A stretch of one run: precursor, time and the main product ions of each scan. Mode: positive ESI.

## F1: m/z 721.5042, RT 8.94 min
MZ=233.178|INT=0.32 MZ=177.115|INT=0.29 MZ=175.135|INT=0.75 MZ=166.095|INT=0.28 MZ=157.126|INT=0.52
MZ=133.089|INT=0.65 MZ=117.095|INT=1.00 MZ=115.079|INT=0.29 MZ=99.084|INT=0.58 MZ=89.065|INT=0.32

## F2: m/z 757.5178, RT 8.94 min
MZ=679.426|INT=0.49 MZ=505.333|INT=0.55 MZ=447.293|INT=0.54 MZ=447.260|INT=0.43 MZ=389.252|INT=0.59
MZ=389.218|INT=0.38 MZ=186.129|INT=0.41 MZ=175.136|INT=0.61 MZ=157.125|INT=0.42 MZ=117.095|INT=1.00

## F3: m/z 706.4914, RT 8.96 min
MZ=233.177|INT=0.33 MZ=177.115|INT=0.62 MZ=175.137|INT=0.86 MZ=157.126|INT=0.35 MZ=133.090|INT=0.84
MZ=117.095|INT=1.00 MZ=115.080|INT=0.44 MZ=99.085|INT=0.57 MZ=89.064|INT=0.44 MZ=87.049|INT=0.31

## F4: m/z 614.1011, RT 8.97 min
MZ=611.891|INT=0.61 MZ=611.392|INT=0.87 MZ=563.378|INT=0.59 MZ=505.333|INT=0.83 MZ=447.291|INT=0.90
MZ=389.253|INT=0.86 MZ=355.074|INT=0.80 MZ=175.136|INT=0.73 MZ=133.090|INT=0.77 MZ=117.096|INT=1.00

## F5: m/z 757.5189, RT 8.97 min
MZ=737.477|INT=0.47 MZ=505.333|INT=0.51 MZ=505.301|INT=0.50 MZ=447.296|INT=0.49 MZ=447.257|INT=0.50
MZ=389.252|INT=0.95 MZ=233.179|INT=0.47 MZ=175.136|INT=0.91 MZ=117.095|INT=1.00 MZ=99.086|INT=0.45

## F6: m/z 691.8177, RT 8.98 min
MZ=233.177|INT=0.42 MZ=177.117|INT=0.38 MZ=175.137|INT=0.67 MZ=157.127|INT=0.41 MZ=133.091|INT=0.69
MZ=117.095|INT=1.00 MZ=115.080|INT=0.44 MZ=99.086|INT=0.43 MZ=89.065|INT=0.40 MZ=87.049|INT=0.39

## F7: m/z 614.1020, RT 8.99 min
MZ=581.356|INT=0.49 MZ=563.374|INT=0.48 MZ=505.333|INT=0.85 MZ=447.295|INT=0.89 MZ=389.252|INT=0.87
MZ=355.072|INT=0.62 MZ=285.013|INT=0.60 MZ=175.136|INT=0.75 MZ=133.090|INT=0.53 MZ=117.096|INT=1.00

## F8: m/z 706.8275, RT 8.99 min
MZ=649.109|INT=0.38 MZ=233.178|INT=0.34 MZ=177.116|INT=0.37 MZ=175.137|INT=0.76 MZ=157.128|INT=0.38
MZ=133.090|INT=0.54 MZ=117.095|INT=1.00 MZ=115.080|INT=0.45 MZ=99.086|INT=0.50 MZ=89.065|INT=0.30

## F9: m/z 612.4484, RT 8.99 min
MZ=610.737|INT=0.67 MZ=610.398|INT=0.94 MZ=610.066|INT=0.78 MZ=563.374|INT=0.55 MZ=505.333|INT=0.77
MZ=447.291|INT=1.00 MZ=389.251|INT=0.89 MZ=355.073|INT=0.62 MZ=175.137|INT=0.73 MZ=117.095|INT=0.99

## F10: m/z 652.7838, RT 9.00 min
MZ=650.100|INT=0.40 MZ=649.759|INT=0.69 MZ=649.430|INT=0.57 MZ=389.248|INT=0.47 MZ=175.137|INT=0.89
MZ=157.127|INT=0.44 MZ=133.090|INT=0.48 MZ=117.095|INT=1.00 MZ=115.081|INT=0.41 MZ=103.043|INT=0.47

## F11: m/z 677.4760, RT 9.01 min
MZ=389.252|INT=0.40 MZ=177.116|INT=0.50 MZ=175.136|INT=0.56 MZ=157.125|INT=0.49 MZ=133.090|INT=1.00
MZ=117.095|INT=0.84 MZ=115.079|INT=0.52 MZ=99.086|INT=0.42 MZ=89.065|INT=0.49 MZ=87.049|INT=0.51

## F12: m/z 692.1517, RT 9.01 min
MZ=505.333|INT=0.48 MZ=447.294|INT=0.42 MZ=233.177|INT=0.47 MZ=175.136|INT=0.88 MZ=157.126|INT=0.49
MZ=133.090|INT=0.63 MZ=117.095|INT=1.00 MZ=115.080|INT=0.38 MZ=99.084|INT=0.44 MZ=89.064|INT=0.36

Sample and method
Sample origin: Mus musculus
Acquired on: impact
Study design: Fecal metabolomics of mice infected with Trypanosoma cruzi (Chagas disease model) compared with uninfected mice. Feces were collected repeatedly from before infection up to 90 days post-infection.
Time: day 35 post-infection
Latitude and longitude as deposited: 32.84 N, 117.26 W
Infection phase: post
Extract: 50% methanol
Material: feces
Treatment: Trypanosoma cruzi infection (CL+Luc)
Method: LC-MS C18 positive ESI, maXis Impact
Health: Chagas disease (infected)
MassIVE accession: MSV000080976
